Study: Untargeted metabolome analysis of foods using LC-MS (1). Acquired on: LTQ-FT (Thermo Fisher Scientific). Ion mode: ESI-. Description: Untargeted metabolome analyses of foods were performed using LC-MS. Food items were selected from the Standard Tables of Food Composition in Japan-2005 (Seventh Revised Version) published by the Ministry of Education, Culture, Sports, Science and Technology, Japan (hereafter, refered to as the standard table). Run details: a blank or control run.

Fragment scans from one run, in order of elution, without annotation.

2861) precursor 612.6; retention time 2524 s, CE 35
395.3:25 475.1:71 498.0:11 565.8:48 567.1:98 568.5:77 586.3:19 591.0:18 593.0:20 594.1:16 594.9:17 600.5:25 603.7:100 604.5:14

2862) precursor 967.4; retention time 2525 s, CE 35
807.3:18 904.7:16 923.6:17 930.9:18 949.0:100 953.4:10 958.5:51 967.5:57

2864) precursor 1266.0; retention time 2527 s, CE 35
824.3:4 1106.1:100 1231.7:8 1247.7:22

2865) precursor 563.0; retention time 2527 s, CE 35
433.2:79 487.9:46 489.9:68 495.2:43 500.1:100 517.2:66 535.8:64 539.5:40 540.4:57 542.9:25 545.1:45 546.0:54 548.5:65 553.2:48

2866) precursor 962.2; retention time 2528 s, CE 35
899.2:78 907.8:100 915.6:40

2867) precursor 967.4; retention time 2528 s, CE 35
649.1:35 754.8:37 807.2:100 852.9:11 905.5:9 920.5:5 949.3:59

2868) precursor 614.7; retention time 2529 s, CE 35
373.1:15 500.9:14 518.2:13 519.2:24 546.5:33 567.7:100 568.8:37 570.2:55 571.1:23 571.7:25 579.2:23 588.5:41 591.4:45 599.0:22

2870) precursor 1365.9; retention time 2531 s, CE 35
875.2:34 1141.6:52 1253.5:100 1339.8:78 1356.9:96

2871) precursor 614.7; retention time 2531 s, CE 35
489.5:13 525.3:6 540.7:9 546.8:3 553.1:7 554.9:5 569.3:100 571.2:12 574.5:14 582.6:33 586.8:10 596.5:28 599.3:3

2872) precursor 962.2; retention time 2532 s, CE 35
781.5:20 876.6:88 898.3:28 915.9:69 943.5:100

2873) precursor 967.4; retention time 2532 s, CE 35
733.6:88 807.3:100 895.9:35 903.2:51 904.9:79 909.5:38 958.8:89

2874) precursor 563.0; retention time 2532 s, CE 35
404.0:19 406.0:65 452.2:25 487.0:22 491.2:55 494.6:43 499.9:38 509.1:26 516.2:21 517.1:100 519.7:41 535.2:19 545.0:82 562.6:51

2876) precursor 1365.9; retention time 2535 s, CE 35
470.2:100

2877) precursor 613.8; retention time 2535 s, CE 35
323.3:10 347.2:23 468.8:32 488.1:24 513.0:25 529.8:10 531.9:19 546.0:29 569.0:14 569.6:15 581.9:46 585.1:12 596.0:100 604.7:16

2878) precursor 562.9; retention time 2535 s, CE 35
436.0:35 447.4:11 466.8:14 486.9:18 489.1:32 495.1:57 516.9:73 519.2:40 535.7:21 539.5:65 544.1:11 545.1:100 553.9:40 562.9:50

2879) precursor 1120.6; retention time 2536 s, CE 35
1007.8:100 1056.6:49 1092.9:18

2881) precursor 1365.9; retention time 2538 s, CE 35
1206.2:100 1314.3:47

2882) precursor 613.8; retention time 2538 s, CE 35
439.0:15 470.1:15 523.9:16 539.6:65 541.6:19 556.5:24 567.0:100 569.7:18 578.9:30 585.9:34 588.7:29 596.0:58 604.4:42

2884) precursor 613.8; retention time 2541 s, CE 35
339.0:22 358.7:15 497.1:31 508.7:27 550.0:22 558.0:33 565.4:53 567.2:97 568.1:85 570.0:26 584.7:49 591.3:100 596.0:65 603.3:18

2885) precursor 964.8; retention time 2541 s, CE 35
672.3:27 872.9:55 891.5:62 918.7:16 941.6:100 942.9:36 946.7:97

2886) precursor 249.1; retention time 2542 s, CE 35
170.9:5 187.1:13 205.0:6 213.1:6 214.8:2 221.1:3 231.2:100

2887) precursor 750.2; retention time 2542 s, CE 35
590.4:11 636.2:13 659.9:40 662.2:15 687.3:20 688.5:26 690.7:100 704.0:12 704.6:16 726.2:81 732.0:72

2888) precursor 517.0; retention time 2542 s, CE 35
311.0:13 414.9:17 419.9:32 421.2:11 430.7:30 460.0:11 471.2:39 472.7:32 489.7:16 498.0:24 498.9:71 502.9:30 508.5:99 516.9:100

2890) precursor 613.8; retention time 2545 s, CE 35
335.4:60 479.9:10 498.0:48 517.2:9 546.1:39 551.4:17 566.2:37 568.0:100 570.0:39 591.8:43 595.7:59 596.8:80 605.9:48 613.7:14

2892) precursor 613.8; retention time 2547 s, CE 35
318.6:4 401.5:6 416.7:20 497.2:23 511.6:9 548.9:12 563.3:30 567.7:9 570.9:12 572.6:19 595.8:100 597.4:14

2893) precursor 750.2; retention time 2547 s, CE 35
452.0:19 630.8:41 653.7:12 660.1:7 662.0:15 682.3:5 685.7:7 703.6:17 704.3:7 713.7:34 720.5:14 726.8:19 727.5:10 732.3:100

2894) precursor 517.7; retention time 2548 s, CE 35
311.2:13 316.1:17 422.1:36 438.6:12 443.2:20 450.3:29 455.9:28 457.7:31 471.3:52 473.1:41 475.9:14 487.8:10 499.3:38 500.4:100

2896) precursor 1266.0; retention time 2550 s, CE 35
1105.9:100 1180.9:34

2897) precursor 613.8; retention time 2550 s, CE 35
423.0:12 437.1:26 452.1:8 485.7:42 525.8:10 542.9:54 557.6:10 567.4:65 568.1:45 570.5:10 585.9:12 590.4:100 604.4:55 613.8:30

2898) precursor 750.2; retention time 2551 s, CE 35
691.6:10 695.8:39 703.6:44 726.8:18 731.0:38 731.9:100 738.6:16 740.3:65 750.3:44
